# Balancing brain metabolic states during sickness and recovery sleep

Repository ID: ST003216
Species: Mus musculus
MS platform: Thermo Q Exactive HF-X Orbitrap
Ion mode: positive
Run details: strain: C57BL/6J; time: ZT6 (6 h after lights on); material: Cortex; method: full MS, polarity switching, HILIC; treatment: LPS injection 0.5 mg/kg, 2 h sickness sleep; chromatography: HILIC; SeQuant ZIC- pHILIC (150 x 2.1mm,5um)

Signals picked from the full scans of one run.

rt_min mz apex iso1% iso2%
4.16 136.0585 8.0e5 - -
4.16 172.2058 6.7e5 - -
4.16 268.0801 6.5e5 - -
4.16 268.1293 6.4e5 - -
4.16 214.0990 4.9e5 - -
4.16 332.3306 4.2e5 - -
4.16 266.8319 3.9e5 - -
4.16 212.0699 3.9e5 - -
4.16 269.3845 3.8e5 - -
4.18 268.0969 2.6e6 - -
4.18 268.1368 1.8e6 - -
4.18 268.1238 6.0e5 - -
4.20 268.0659 1.7e6 - -
4.20 268.1170 9.7e5 - -
4.20 268.0728 5.9e5 - -
4.20 136.0672 3.3e5 - -
4.22 104.1069 6.9e5 - -
4.22 136.0498 5.7e5 - -
4.22 110.0712 5.3e5 - -
4.22 179.0484 2.6e5 - -
4.23 67.0247 3.5e6 - -
4.23 268.1418 8.5e5 - -
4.23 212.1009 4.5e5 - -
4.23 339.3445 3.5e5 - -
4.25 135.1015 2.8e6 - -
4.25 289.2481 2.8e5 - -
4.27 212.0890 4.9e5 - -
4.31 154.1073 2.2e6 - -
4.31 258.1696 7.7e5 - -
4.31 136.0642 2.9e5 - -
4.33 368.1366 3.5e5 - -
4.35 98.0712 1.3e6 - -
4.35 112.0868 7.1e5 - -
4.35 110.0712 6.3e5 - -
4.35 122.0712 5.0e5 - -
4.37 317.0991 3.9e6 9 -
4.37 83.0490 1.6e6 - -
4.37 71.0491 1.0e6 - -
4.37 114.0690 2.5e5 - -
4.39 199.0364 5.9e5 - -
4.39 114.0564 3.7e5 - -
4.39 114.0765 3.0e5 - -
4.40 85.0759 1.8e6 - -
4.40 115.0631 4.8e5 - -
4.40 103.0865 4.5e5 - -
4.40 206.1022 3.6e5 - -
4.40 208.1078 2.7e5 - -
4.42 132.1018 1.5e6 - -
4.42 412.1627 6.1e5 22 -
4.42 212.1010 3.7e5 - -
4.42 209.1179 2.9e5 - -
4.44 135.1015 2.9e6 - -
4.44 210.1143 1.1e6 - -
4.44 123.1167 3.9e5 - -
4.44 101.0404 3.1e5 - -
4.46 114.0679 6.1e5 - -
4.46 340.1767 3.9e5 - -
4.46 212.0715 2.7e5 - -
4.46 283.1396 2.4e5 - -
4.48 71.0491 4.9e6 - -
4.48 237.1137 2.8e6 9 -
4.48 127.0560 2.4e5 - -
4.48 381.1728 2.3e5 - -
4.50 254.1402 4.4e6 - -
4.50 253.1438 1.1e6 9 -
4.50 236.1173 7.2e5 - -
4.50 137.0773 7.1e5 - -
4.50 201.0927 4.1e5 - -
4.50 259.0956 4.0e5 - -
4.50 219.1032 3.9e5 - -
4.50 137.0758 3.1e5 - -
4.50 398.1992 2.6e5 - -
4.54 137.0933 1.2e6 - -
4.54 137.0848 9.0e5 - -
4.54 167.0912 3.2e5 - -
4.55 137.0773 1.0e6 - -
4.55 154.1033 2.9e5 - -
4.57 137.0936 1.4e6 - -
4.57 137.0674 1.3e6 - -
4.57 89.0596 1.0e6 - -
4.57 154.0913 3.4e5 - -
4.57 447.1807 3.4e5 - -
4.57 119.0594 2.6e5 - -
4.59 160.0967 3.6e6 - -
4.59 303.1217 2.5e6 11 -
4.59 383.2065 7.5e5 - -
4.59 342.2633 2.4e5 - -
4.61 159.0627 2.4e6 7 -
4.61 302.1253 6.0e5 - -
4.61 112.0868 5.3e5 - -
4.61 105.0739 4.5e5 - -
4.61 264.1327 2.6e5 - -
4.63 85.0760 2.3e6 - -
4.63 423.1821 2.2e6 17 9
4.63 110.0712 5.4e5 - -
4.63 103.0865 4.8e5 - -
4.63 111.0440 3.4e5 - -
4.63 97.0760 3.1e5 - -
4.63 451.2451 2.8e5 - -
4.63 186.0931 2.6e5 - -
4.65 241.2033 4.5e6 29 -
4.65 125.0709 4.0e6 - -
4.65 384.2028 3.5e6 13 -
4.65 228.2320 1.7e6 17 -
4.65 297.1699 1.4e6 7 42
4.65 425.1987 1.4e6 21 -
4.65 137.0778 1.1e6 - -
4.65 245.1187 7.4e5 - -
4.65 319.0957 5.9e5 - -
4.65 304.2993 4.2e5 - -
4.65 187.1076 3.7e5 - -
4.65 244.1224 2.6e5 - -
4.65 356.1539 2.4e5 - -
4.67 280.1435 5.4e6 8 38
4.67 160.0967 3.9e6 7 -
4.67 263.1293 2.7e6 - -
4.67 137.0681 1.2e6 - -
4.67 98.0712 1.1e6 - -
4.67 158.1175 9.7e5 - -
4.67 166.0723 8.6e5 - -
4.67 215.1084 3.8e5 - -
4.67 445.1641 3.7e5 - -
4.67 442.2252 3.5e5 - -
4.67 528.2618 3.5e5 - -
4.67 271.0920 3.1e5 - -
4.67 154.1036 2.9e5 - -
4.67 456.2456 2.5e5 - -
4.67 527.2657 2.3e5 - -
4.69 171.1127 4.9e6 - -
4.69 137.0823 2.7e6 - -
4.69 255.1434 1.8e6 9 -
4.69 129.1045 6.8e5 - -
4.70 82.0651 8.3e5 - -
4.70 424.2024 7.7e5 - -
4.70 262.1329 5.9e5 - -
4.72 80.0494 1.3e6 - -
4.72 112.0756 7.5e5 - -
4.72 283.1438 2.9e5 - -
4.74 266.1230 3.3e5 - -
4.74 257.0843 2.9e5 - -
4.76 402.1397 2.7e5 - -
4.78 197.1130 2.6e6 - -
4.78 137.0840 8.6e5 - -
4.78 119.0723 2.8e5 - -
4.80 130.0498 2.1e6 - -
4.80 182.1603 1.2e6 - -
4.80 258.0807 1.2e6 - -
4.80 136.0636 3.0e5 - -
4.82 113.0345 4.8e6 3 2
4.82 121.0719 3.6e6 - -
4.82 218.1385 3.4e6 10 -
4.82 245.0765 1.4e6 - -
4.82 229.1544 4.9e5 - -
4.82 267.0583 4.8e5 - -
4.84 171.1127 4.7e6 - -
4.84 85.0760 3.8e6 - -
4.84 98.0712 2.7e6 - -
4.84 112.0868 1.3e6 - -
4.84 110.0712 1.1e6 - -
4.84 103.0865 1.1e6 - -
4.84 99.0552 1.0e6 - -
4.84 97.0760 8.2e5 - -
4.84 84.0556 8.0e5 - -
4.84 151.0968 7.0e5 - -
4.84 119.0814 6.7e5 - -
4.84 140.0818 6.5e5 - -
4.84 111.0916 5.3e5 - -
4.84 136.0869 3.6e5 - -
4.84 115.0865 3.3e5 - -
4.84 191.1025 3.2e5 - -
4.84 101.0346 3.2e5 - -
4.84 87.0553 2.9e5 - -
4.84 109.0760 2.4e5 - -
4.86 198.1164 3.1e5 - -
4.87 135.1015 2.8e6 - -
4.87 102.0661 2.4e6 - -
4.89 212.0901 3.1e5 - -
4.91 130.0862 1.4e6 6 -
4.93 121.0699 5.0e5 - -
4.95 194.0844 2.2e6 - -
4.97 330.0592 2.2e6 11 -
4.97 121.0688 5.0e5 - -
5.01 85.0760 5.7e6 - -
5.01 98.0712 2.1e6 - -
5.01 101.0709 1.7e6 - -
5.01 103.0865 1.6e6 - -
5.01 99.0552 1.4e6 - -
5.01 122.0689 1.2e6 - -
5.01 110.0712 1.1e6 - -
5.01 112.0869 1.0e6 - -
5.01 97.0760 8.0e5 - -
5.01 84.0556 7.6e5 - -
5.01 122.0711 6.1e5 - -
5.01 140.0817 5.1e5 - -
5.01 128.1183 3.9e5 - -
5.01 136.0869 3.7e5 - -
5.01 163.0978 2.5e5 - -
5.04 102.0661 4.8e6 3 -
5.04 135.1015 2.6e6 - -
5.04 175.1100 1.3e6 - -
5.06 194.0844 1.9e6 - -
5.08 103.0541 1.1e6 - -
5.10 85.0759 8.0e5 - -
5.10 129.1099 5.0e5 - -
5.10 159.0277 4.1e5 - -
5.10 197.0780 3.1e5 - -
5.12 240.1088 1.4e6 8 -
5.12 176.1081 3.1e5 - -
5.16 302.1243 1.9e6 14 -
5.16 103.0541 1.7e6 - -
5.18 135.1015 2.9e6 - -
5.18 312.1515 2.8e6 6 -
5.20 176.1086 6.8e5 - -
5.21 118.0650 6.1e5 - -
5.21 138.0427 4.8e5 - -
5.21 131.0491 4.5e5 - -
5.21 212.0887 3.0e5 - -
5.21 139.0977 2.6e5 - -
5.23 85.0760 1.1e6 - -
5.23 149.0597 6.1e5 - -
5.23 158.0899 5.8e5 - -
5.23 414.2445 3.4e5 - -
5.23 137.0584 3.3e5 - -
5.23 103.0865 3.1e5 - -
5.25 128.1013 2.4e6 - -
5.25 140.0793 7.1e5 - -
5.25 114.0726 6.5e5 - -
5.25 144.0807 4.4e5 - -
5.25 152.1075 4.3e5 - -
5.25 198.0871 3.0e5 - -
5.27 111.0810 3.7e6 - -
5.27 103.0542 2.1e6 8 -
5.27 107.0491 4.2e5 - -
5.27 166.0821 3.9e5 - -
5.27 167.0832 2.3e5 - -
5.29 176.1170 6.5e5 - -
5.29 166.0906 2.5e5 - -
5.31 135.1015 2.7e6 - -
5.31 387.2007 3.0e5 - -
5.33 189.0869 2.3e6 - -
5.35 212.0890 4.7e5 - -
5.35 176.0949 4.5e5 - -
5.35 176.1190 4.3e5 - -
5.35 274.0917 3.0e5 - -
5.40 219.0974 3.9e6 9 -
5.40 130.0498 2.9e6 - -
5.40 135.1015 2.9e6 - -
5.40 144.1018 9.2e5 - -
5.40 169.0842 3.4e5 - -
5.42 132.1018 2.1e6 - -
5.42 184.0604 3.1e5 - -
5.42 254.1231 3.1e5 - -
5.44 212.0709 4.2e5 - -
5.46 125.0709 4.6e6 - -
5.46 212.0891 5.2e5 - -
5.46 212.1204 4.5e5 - -
5.46 76.0756 2.9e5 - -
5.48 171.1127 5.4e6 - -
5.48 239.1388 5.0e6 - -
5.48 118.0862 4.1e6 - -
5.48 193.1334 5.6e5 - -
5.48 313.1753 4.7e5 17 -
5.50 130.0498 3.5e6 6 -
5.50 122.0811 1.7e6 - -
5.52 212.1186 3.8e5 - -
5.52 147.0651 2.5e5 - -
5.54 488.3938 9.1e5 - -
5.54 237.0966 6.4e5 - -
5.54 212.0894 6.3e5 - -
5.55 572.4877 2.4e5 - -
5.55 356.2870 2.4e5 - -
5.57 129.1046 4.9e6 - -
5.57 219.0862 1.1e6 - -
5.57 212.0696 5.1e5 - -
5.59 83.0603 1.2e6 - -
5.59 85.0760 1.1e6 - -
5.61 189.0869 5.7e6 - -
5.61 98.0712 3.2e6 - -
5.61 122.0811 2.0e6 - -
5.61 101.0709 1.8e6 - -
5.61 73.0760 1.5e6 - -
5.61 139.1190 1.5e6 - -
5.61 112.0869 1.2e6 - -
5.61 84.0556 9.5e5 - -
5.61 140.0818 8.1e5 - -
5.61 110.0712 6.1e5 - -
5.61 129.1102 5.8e5 - -
5.61 97.0760 5.6e5 - -
5.61 122.0712 5.1e5 - -
5.61 126.0662 3.8e5 - -
5.61 125.0827 3.1e5 - -
5.61 129.0658 2.5e5 - -
5.61 138.0661 2.5e5 - -
5.65 313.9828 2.5e5 - -
5.67 194.0845 5.6e6 - -
5.67 172.0603 4.4e5 - -
5.67 280.1388 3.5e5 - -
5.69 212.1200 5.3e5 17 -
5.73 124.0968 2.0e6 - -
5.73 112.0505 1.7e6 - -
5.74 184.0637 2.4e5 - -
5.76 135.1015 2.8e6 - -
5.76 212.0986 1.1e6 - -
5.76 228.0976 4.0e5 - -
5.76 190.0902 3.7e5 - -
5.78 122.0811 2.0e6 - -
5.78 517.4286 5.8e5 - -
5.80 148.0604 1.4e6 - -
5.80 85.0283 9.5e5 - -
5.84 157.0607 1.4e6 - -
5.84 212.0888 8.0e5 - -
5.86 240.1421 6.1e5 - -
5.86 127.0726 4.7e5 - -
5.86 256.1652 2.7e5 - -
5.88 262.1646 3.2e6 10 -
5.88 241.1544 2.5e6 - -
5.88 85.0283 1.3e6 - -
5.88 383.3149 3.3e5 - -
5.90 92.1101 5.6e6 - -
5.90 135.1014 3.1e6 - -
5.90 112.0869 5.6e5 - -
5.90 110.0712 5.0e5 - -
5.90 132.1132 3.1e5 - -
5.90 122.0712 3.0e5 - -
5.90 97.0760 2.6e5 - -
5.91 162.0759 3.6e6 - -
5.91 204.1166 1.2e6 - -
5.91 132.1056 2.6e5 - -
5.93 322.1062 3.0e6 - -
5.93 343.1890 3.8e5 - -
5.93 370.2330 3.6e5 - -
5.93 111.0552 3.1e5 - -
5.93 489.3973 3.1e5 - -
5.93 210.0792 3.1e5 - -
5.95 212.0898 9.2e5 - -
5.95 185.1535 3.3e5 - -
5.95 91.1068 3.1e5 - -
5.97 118.0963 7.9e5 - -
5.97 276.1954 5.3e5 - -
5.97 242.1577 3.8e5 - -
5.97 158.0811 2.8e5 - -
5.99 119.0895 4.5e6 - -
5.99 157.0607 2.3e6 - -
5.99 204.0985 1.7e6 - -
5.99 323.1095 4.6e5 - -
5.99 173.1284 2.9e5 - -
5.99 204.1120 2.7e5 - -
6.01 119.0895 4.0e6 - -
6.01 138.1156 2.9e6 15 11
6.01 204.1172 2.1e6 - -
6.01 204.1279 1.8e6 - -
6.01 205.1205 8.6e5 - -
6.01 118.0834 7.6e5 - -
6.01 204.1138 5.5e5 - -
6.01 714.4676 3.3e5 47 -
6.01 133.0988 2.8e5 - -
6.01 147.0804 2.6e5 - -
6.01 630.4930 2.5e5 - -
6.01 400.2437 2.5e5 - -
6.01 228.1230 2.4e5 - -
6.01 142.0862 2.3e5 - -
6.03 85.0283 3.3e6 4 -
6.03 118.0878 1.8e6 - -
6.03 118.0755 7.9e5 - -
6.03 118.0893 6.4e5 - -
6.03 108.0806 3.4e5 - -
6.03 647.4578 3.3e5 - -
6.03 153.1273 2.8e5 - -
6.05 144.1018 9.0e5 - -
6.05 180.1455 2.4e5 - -
6.07 125.0709 3.5e6 - -
6.07 84.0443 9.0e5 - -
6.07 132.0902 4.4e5 - -
6.07 120.0904 4.1e5 - -
6.07 195.1224 4.1e5 - -
6.07 201.0869 3.7e5 - -
6.07 205.0816 3.6e5 - -
6.07 183.1015 3.2e5 - -
6.08 122.0810 2.1e6 - -
6.08 145.0495 1.3e6 - -
6.08 116.0705 8.2e5 - -
6.08 204.1357 3.6e5 - -
6.08 119.0837 2.7e5 - -
6.10 332.1463 2.7e5 - -
6.12 204.1070 3.1e5 - -
6.12 204.1406 2.4e5 - -
6.14 212.1006 9.7e5 - -
6.14 172.0967 3.5e5 - -
6.16 269.0877 3.6e6 - -
6.16 201.0521 2.3e6 - -
6.16 195.1227 4.1e5 - -
6.16 159.0651 3.9e5 - -
6.18 146.9803 5.7e5 - -
6.18 339.1635 3.1e5 - -
6.18 223.0341 3.0e5 - -
6.18 383.2170 2.9e5 - -
6.18 365.2065 2.5e5 - -
6.23 186.1124 3.5e5 - -
6.23 119.0855 3.4e5 - -
6.23 69.0699 2.5e5 - -
